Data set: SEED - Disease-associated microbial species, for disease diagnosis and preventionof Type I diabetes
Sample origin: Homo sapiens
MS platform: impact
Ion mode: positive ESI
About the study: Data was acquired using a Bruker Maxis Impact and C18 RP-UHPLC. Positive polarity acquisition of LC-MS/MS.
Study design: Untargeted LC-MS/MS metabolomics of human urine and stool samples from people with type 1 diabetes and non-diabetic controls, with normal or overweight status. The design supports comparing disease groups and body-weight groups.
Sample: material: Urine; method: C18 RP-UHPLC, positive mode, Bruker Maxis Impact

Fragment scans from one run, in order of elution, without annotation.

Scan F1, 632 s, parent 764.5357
158.9655	4
216.9239	4
218.9239	3
226.9530	12
744.8546	95
744.9995	2
745.1894	100
745.5245	70
745.8568	35
746.1926	9
746.5226	3
761.7683	3
762.0229	2
762.2776	2
764.5367	58

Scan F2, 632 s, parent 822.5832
158.9682	2
216.9259	3
226.9542	6
265.9654	2
409.2806	1
467.3189	1
468.3174	1
525.3466	1
525.8594	1
554.8898	1
583.4075	2
612.9191	1
744.8575	2
745.1834	3
745.5206	1
764.5346	1
764.8802	2
802.9022	8
803.2308	16
803.5658	4
803.8983	2
822.5792	100

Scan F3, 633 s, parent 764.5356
158.9643	3
216.9244	6
218.9228	3
226.9537	13
744.8564	92
745.1912	100
745.5249	58
745.8577	24
746.1937	10
746.5287	2
761.7748	3
762.0018	2
762.2755	2
764.5387	83

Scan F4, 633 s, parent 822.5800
158.9671	1
216.9216	2
226.9534	6
265.9680	1
438.2927	1
467.3120	2
467.8172	1
496.3398	1
525.8669	1
612.4310	2
744.8503	2
745.1916	2
745.5334	2
764.2028	1
795.5694	1
802.8947	7
803.2338	6
803.5705	4
803.8986	3
804.2489	1
820.3213	1
822.5823	100

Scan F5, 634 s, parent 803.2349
90.9774	2
129.9878	2
158.9671	8
216.9261	4
226.9541	22
265.9660	6
294.9392	2
362.9317	4
430.9193	2
438.2943	2
438.7946	3
525.3564	2
744.8565	20
745.1892	18
745.5269	13
745.8590	7
746.1966	3
764.8892	2
784.0437	2
801.5759	2
803.2331	100

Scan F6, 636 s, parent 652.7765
90.9766	6
158.9645	11
216.9244	3
226.9537	39
242.9253	5
243.9433	8
337.1088	100
338.1128	10
609.4242	10
609.7526	15
610.0836	4
628.0969	4
628.2125	3
628.4306	5
628.7687	47
629.1040	31
629.4412	16
629.7615	3
630.1144	5
649.4603	5
650.4615	3
652.7736	30

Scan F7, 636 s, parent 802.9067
90.9787	9
117.0940	3
129.9888	3
158.9640	12
216.9263	6
218.9210	3
226.9547	34
243.9453	3
265.9671	9
362.9339	7
459.9074	3
496.3318	3
744.8533	14
745.1899	24
745.5237	15
745.8599	15
746.1857	5
746.5331	3
764.5488	3
764.8835	4
799.5580	3
802.8967	100

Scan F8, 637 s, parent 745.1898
129.9875	1
158.9669	1
226.9530	1
265.9663	1
371.2457	1
380.2497	1
389.2570	1
409.2709	1
438.2889	1
438.7926	1
447.2946	1
467.3092	1
496.3350	1
505.3425	1
525.3577	1
621.4257	1
679.4757	1
745.1893	100

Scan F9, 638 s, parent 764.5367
90.9776	1
158.9664	2
216.9267	2
218.9232	2
226.9536	9
352.9043	1
380.2530	1
409.2720	1
438.2920	2
467.3176	1
525.3612	2
744.8536	30
745.1888	36
745.5240	20
745.8586	10
746.1957	4
746.5250	2
761.7717	2
762.0214	2
762.2695	1
762.5211	1
764.5367	100

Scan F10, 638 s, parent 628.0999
80.9480	3
90.9775	8
117.0913	2
158.9658	10
216.9268	8
217.0858	4
218.9188	6
226.9532	22
313.1970	3
380.2557	5
389.2548	4
409.2730	3
447.3022	4
505.3417	3
563.3800	4
609.4175	18
609.7545	13
621.4155	3
625.0426	2
625.3840	3
625.4374	2
628.0962	100

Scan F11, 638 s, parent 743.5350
129.9887	28
158.9665	23
226.9526	93
265.9650	100
380.2525	23
401.9427	21
409.2732	29
438.2939	20
447.2917	24
467.3140	40
467.8195	26
496.8333	18
525.3600	18
679.4683	25
737.5044	20
738.5131	17
739.8395	20
739.9400	20
740.0144	17
740.2141	26
740.5137	30
740.8298	18

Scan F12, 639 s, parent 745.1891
158.9656	1
226.9537	2
265.9651	2
389.2616	1
409.2742	1
438.2948	1
467.3148	1
496.3329	1
525.3590	1
525.8589	1
583.9036	1
728.5048	1
737.5073	1
745.1895	100

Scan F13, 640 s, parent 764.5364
90.9765	1
158.9644	1
216.9239	2
218.9231	1
226.9541	7
354.8965	1
362.9333	1
409.2729	1
409.7807	1
438.2942	1
467.3156	1
505.3314	1
744.8549	21
745.1066	1
745.1896	17
745.5247	11
745.8569	7
746.1985	3
746.5251	1
762.0281	1
762.2711	1
764.5366	100

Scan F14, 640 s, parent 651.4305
158.9652	5
216.9230	2
226.9530	16
243.9443	5
337.1090	35
338.1116	9
628.0957	8
628.4270	5
628.6404	2
628.7692	75
629.1033	100
629.3331	2
629.4390	79
629.7732	28
630.1091	9
630.4407	2
648.4601	3
648.6970	3
649.4241	2
649.4709	2

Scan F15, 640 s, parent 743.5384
129.9890	19
158.9671	24
197.9737	24
226.9521	100
265.9640	97
342.2252	21
401.9407	21
438.2898	39
447.2933	22
467.3169	57
467.8167	19
496.3387	18
496.8384	24
525.3507	23
525.8626	24
554.8780	21
621.4231	20
737.5107	19
740.0051	26
740.1641	18
740.2700	31
740.5125	45

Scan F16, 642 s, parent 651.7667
158.9664	3
226.9536	8
243.9448	3
337.1088	28
338.1092	4
628.0991	8
628.4318	8
628.7699	89
629.1030	100
629.4381	64
629.7695	29
630.1076	9
630.4410	3
649.4724	2

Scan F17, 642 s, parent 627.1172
90.9768	23
117.0925	25
158.9660	50
216.9263	97
226.9527	100
313.2035	28
352.9023	21
371.2460	24
380.2504	41
389.2557	62
409.2733	29
438.2919	24
438.7936	22
447.2991	54
467.3135	44
496.3345	26
496.8415	30
505.3334	29
563.3817	33
621.4241	39
624.0427	35

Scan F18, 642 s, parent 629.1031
628.0959	5
628.4307	5
628.7682	94
628.9416	1
629.1030	100
629.2446	1
629.4374	65

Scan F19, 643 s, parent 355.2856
80.9485	7
90.9790	14
158.9666	8
217.0807	5
218.9219	4
355.2861	100

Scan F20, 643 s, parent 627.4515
158.9653	38
216.9245	70
218.9218	25
226.9540	100
313.1997	30
371.2454	27
380.2526	27
389.2537	59
409.2738	26
438.2927	64
447.2957	68
467.3130	35
496.3381	25
505.3393	34
506.3462	26
563.3825	41
621.4252	73
622.4314	32

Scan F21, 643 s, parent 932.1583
90.9769	1
117.0919	1
158.9660	1
216.9258	1
226.9545	2
265.9654	1
362.9359	1
420.8841	1
563.3889	1
621.4260	1
679.4656	1
738.5171	1
795.5471	1
902.6826	1
930.6497	3
932.1592	100

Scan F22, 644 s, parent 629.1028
628.0981	3
628.4313	3
628.7680	92
628.9099	1
628.9402	1
629.1024	100
629.3026	1
629.4366	65

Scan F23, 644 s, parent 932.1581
117.0928	1
158.9644	1
226.9536	2
265.9663	1
389.2552	1
447.3042	1
563.3788	1
621.4226	1
853.5999	1
930.6487	3
932.1596	100

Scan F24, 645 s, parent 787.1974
158.9667	3
226.9546	13
243.9444	4
466.8643	2
744.8539	4
745.1906	7
745.5328	4
763.5309	4
763.8674	3
764.2042	81
764.3818	2
764.5378	100
764.7325	3
764.8710	52
765.2043	36
765.5376	15
765.8782	7
783.8898	2
784.5413	2
785.5428	2

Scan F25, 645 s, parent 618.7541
117.0922	28
226.9544	19
331.2100	22
351.2264	32
371.2470	27
380.2488	48
389.2553	54
409.2727	76
409.7724	22
438.2958	48
438.7971	34
447.2966	56
455.9943	18
467.3137	45
467.8171	23
476.0046	18
477.9939	47
496.3338	44
505.3351	25
540.0132	100
558.0202	26
618.7540	59

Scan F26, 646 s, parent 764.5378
117.0914	1
158.9636	1
216.9250	1
218.9187	1
226.9543	3
380.2500	1
438.2953	1
438.7928	1
467.3120	1
496.3356	1
496.8363	1
525.3562	1
554.3744	1
679.4683	1
737.5112	1
744.8566	2
745.1904	4
745.5253	2
745.8596	1
746.1961	1
761.7707	1
764.5367	100

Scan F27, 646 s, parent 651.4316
158.9642	2
226.9552	4
337.1076	15
338.1111	2
628.7675	82
629.1021	100
629.4378	58
629.7724	25
630.1060	8
648.1156	6
648.4503	7
648.7832	5

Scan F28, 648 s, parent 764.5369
158.9649	1
186.1277	1
216.9259	1
218.9225	1
226.9521	2
380.2542	1
438.2935	1
438.7956	1
467.3138	1
467.8171	1
496.3407	1
496.8423	1
525.3568	1
554.3828	1
554.8817	1
679.4668	1
737.5066	1
744.8573	2
745.1925	3
745.5236	2
745.8645	1
764.5370	100

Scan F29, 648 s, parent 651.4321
158.9651	4
226.9531	7
337.1086	15
338.1105	3
628.7689	92
629.1026	100
629.4369	71
629.7722	29
630.1078	8
647.7824	2
648.1180	20
648.4536	19
648.7865	14
649.1202	4
649.4562	3

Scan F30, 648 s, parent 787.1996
226.9536	11
243.9442	3
764.1002	2
764.2020	77
764.5363	100
764.8708	65
765.1083	2
765.2067	34
765.5372	18
765.8809	5

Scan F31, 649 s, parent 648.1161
158.9663	3
226.9548	8
337.1087	20
338.1098	4
628.7689	100
629.0091	4
629.1035	96
629.4377	60
629.7711	20
630.1016	6
648.1144	74

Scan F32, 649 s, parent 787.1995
158.9645	2
226.9522	9
243.9405	2
745.1892	2
764.2014	81
764.5375	100
764.8716	63
765.2057	36
765.5391	16
765.8795	5

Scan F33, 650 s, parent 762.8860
117.0921	12
158.9649	17
216.9261	42
226.9538	100
352.9053	24
362.9293	19
389.2538	17
409.2711	19
420.8902	13
438.2934	22
447.2991	18
467.3148	23
496.3329	24
496.8356	19
505.3434	16
525.3604	12
525.8546	14
621.4260	13
679.4680	14
744.8543	30
745.1924	29
745.5236	20

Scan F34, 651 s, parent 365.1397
90.9777	100
129.9897	5
158.9652	50
161.0208	4
226.9522	25
243.0987	4
365.1390	70

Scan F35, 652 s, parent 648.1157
90.9778	1
158.9640	1
186.1273	1
226.9523	2
243.9443	1
337.1100	8
338.1098	1
438.7884	1
447.2974	1
505.3387	1
621.4259	1
628.7678	19
629.0245	1
629.1030	18
629.3809	1
629.4376	9
629.7701	4
630.1130	1
648.1155	100

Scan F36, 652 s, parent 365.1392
90.9774	100
129.9883	3
158.9650	61
161.0194	6
226.9545	21
243.1025	5
363.2178	4
365.1393	68

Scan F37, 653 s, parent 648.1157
90.9766	1
226.9547	2
337.1066	5
338.1077	1
447.2979	1
628.7686	11
629.1022	8
629.4385	4
629.7739	1
648.1151	100

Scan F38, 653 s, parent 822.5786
158.9652	1
216.9248	1
226.9542	3
352.9027	1
409.2680	1
438.2934	1
467.8147	1
496.8414	1
525.3492	1
554.3754	1
554.8708	1
583.4049	1
583.9047	1
737.5074	1
764.2054	5
764.5349	5
764.8665	4
765.2115	3
765.5338	1
803.5677	1
820.5892	1
822.5795	100

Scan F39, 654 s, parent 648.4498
158.9660	1
226.9539	1
337.1079	4
438.2928	1
447.2976	1
505.3384	1
628.7681	5
629.1046	4
629.4376	2
629.7717	1
648.4503	100

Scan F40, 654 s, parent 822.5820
158.9642	1
216.9236	1
226.9521	3
265.9620	1
380.2548	1
409.2704	1
438.2933	1
467.3101	1
496.3386	2
496.8330	1
525.3502	1
554.3753	1
612.4174	1
764.1987	6
764.5370	7
764.8683	5
765.2059	3
765.5292	1
795.5571	1
820.0499	1
820.5591	1
822.5797	100

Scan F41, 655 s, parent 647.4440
158.9658	4
226.9534	9
243.9444	4
265.9633	3
331.2136	3
337.1056	17
338.1128	3
351.2301	3
380.7487	3
389.2541	3
409.2692	4
438.2921	4
447.2975	5
496.3346	3
505.3282	3
563.3883	4
621.4294	4
628.7707	24
629.1050	18
629.4343	7
629.7640	3
647.4438	100

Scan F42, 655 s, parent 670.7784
129.9875	3
158.9642	7
226.9541	11
265.9643	6
628.7667	2
629.1016	2
647.4475	9
647.7736	8
648.1161	87
648.4493	100
648.7860	60
649.1177	31
649.4544	10

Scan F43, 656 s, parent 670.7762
90.9766	2
129.9892	2
158.9662	4
226.9522	6
265.9641	5
647.4421	6
647.7816	5
648.1162	91
648.4498	100
648.7858	80
649.1176	32
649.4534	10
649.7904	3

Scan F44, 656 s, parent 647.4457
90.9779	3
158.9657	4
226.9526	4
265.9668	3
337.1077	17
351.2296	3
380.2531	5
389.2513	6
409.2717	5
409.7695	3
438.2931	8
447.2958	5
467.3200	5
467.8131	3
496.3347	7
505.3388	7
525.3516	3
563.3807	6
621.4274	5
628.7682	9
629.1036	8
647.4446	100

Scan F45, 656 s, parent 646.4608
117.0933	36
158.9637	26
226.9523	54
313.2000	40
337.1080	100
351.2313	28
389.2550	46
409.2698	41
438.2952	50
447.2977	65
467.3132	41
496.3335	33
505.3349	47
525.3651	39
563.3834	63
621.4199	42
622.4194	26
628.7671	36

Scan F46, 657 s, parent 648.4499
337.1085	1
648.4499	100

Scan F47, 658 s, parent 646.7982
117.0912	22
175.1331	23
226.9532	31
313.2003	33
337.1087	100
380.2522	32
389.2538	56
409.2723	56
409.7749	27
438.2912	29
438.7946	23
447.2956	75
448.3026	22
467.3147	33
496.3335	35
505.3410	46
525.3554	26
563.3796	64
621.4259	44

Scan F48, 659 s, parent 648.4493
337.1084	1
438.2920	1
648.4496	100

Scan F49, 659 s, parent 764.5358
226.9531	1
409.2707	1
438.2911	1
467.3152	1
496.3337	1
679.4631	1
764.5356	100

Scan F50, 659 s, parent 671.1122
226.9525	4
265.9643	3
647.4393	3
648.1155	85
648.4493	100
648.7843	69
649.1176	31
649.4532	9
649.7836	3

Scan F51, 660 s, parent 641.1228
117.0923	31
226.9541	28
313.2053	26
371.2420	37
380.2504	52
389.2539	55
409.2727	100
409.7711	25
438.2913	73
438.7976	45
447.2971	54
467.3180	58
467.8139	32
487.3324	26
496.3369	45
505.3376	38
525.8625	30
563.3817	24
621.4241	23
638.1003	49
638.4327	75
638.7703	46

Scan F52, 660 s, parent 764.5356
226.9526	1
409.2687	1
438.2920	1
467.3139	1
467.8139	1
496.3354	1
525.3539	1
764.5361	100

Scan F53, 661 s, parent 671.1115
226.9528	4
265.9644	3
647.7805	2
648.1149	86
648.4494	100
648.7845	66
649.1183	34
649.4541	11
649.7839	3
667.7905	3

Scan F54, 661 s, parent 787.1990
226.9524	7
764.0872	2
764.2017	89
764.5360	100
764.7758	3
764.8693	69
765.2035	38
765.5372	14
765.8726	6
766.2098	2
783.5452	5
783.8820	6
784.2111	3
784.5480	2
785.5577	4

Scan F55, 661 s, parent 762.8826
158.9660	26
215.1495	19
216.9236	65
226.9538	100
351.2288	21
380.2496	24
409.2714	35
409.7723	18
420.8889	23
438.2912	41
438.7894	20
447.2950	39
467.3111	27
496.3326	31
525.3533	40
554.3777	25
554.8846	20
583.9015	20
621.4263	29
648.1195	22
679.4617	20
737.5048	27

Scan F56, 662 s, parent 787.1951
226.9544	7
764.2021	79
764.5355	100
764.8711	68
765.2053	37
765.5381	17
765.8740	5
783.5463	5
783.8869	6
784.2193	5
784.5514	3
785.5544	3

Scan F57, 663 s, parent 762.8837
158.9668	30
216.9238	44
226.9543	100
352.8991	17
380.2502	20
389.2514	20
409.2675	35
420.8856	17
438.2911	35
447.3025	20
467.3148	36
467.8190	22
496.3361	30
496.8392	23
505.3440	19
525.3538	36
554.3806	23
621.4217	20
648.1154	19
679.4680	25
737.5089	21
759.2070	17

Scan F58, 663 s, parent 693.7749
90.9772	9
158.9655	25
216.9246	34
218.9192	10
226.9525	58
265.9662	8
352.8994	12
362.9303	4
648.1160	85
648.4484	100
648.7833	70
649.1198	33
649.4514	14
649.7899	4
667.4543	4
667.7963	8
668.1341	5
690.7997	4
691.1247	5
691.4736	34
691.8076	42
692.1418	28

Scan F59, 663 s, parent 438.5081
90.9752	6
129.9896	5
438.5085	100

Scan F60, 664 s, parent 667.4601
158.9653	3
226.9530	8
648.1169	97
648.4502	100
648.7841	54
649.1182	20
649.4502	7
664.4753	3
667.4622	30

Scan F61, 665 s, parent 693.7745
90.9775	5
158.9640	26
216.9238	36
218.9198	9
226.9536	75
294.9440	6
352.9000	8
420.8877	8
648.1146	100
648.4483	98
648.7209	5
648.7849	72
649.1194	28
649.4504	15
667.4633	20
667.7994	33
668.1364	15
668.4641	12
691.1413	8
691.4671	50
691.8042	59
692.1391	35

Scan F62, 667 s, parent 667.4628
90.9785	2
158.9630	4
226.9526	10
265.9649	2
648.1153	81
648.4489	77
648.7839	41
649.1151	18
649.4539	7
664.4799	3
665.5732	2
667.4620	100

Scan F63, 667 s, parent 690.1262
90.9752	6
129.9893	5
158.9647	27
216.9225	24
217.0835	5
218.9212	6
226.9528	58
227.9567	5
265.9643	6
352.9001	9
648.1149	53
648.4467	62
648.7823	36
649.1166	22
666.7914	13
667.1274	21
667.4587	84
667.7963	100
668.0608	4
668.1266	66
668.4675	27
687.5013	5
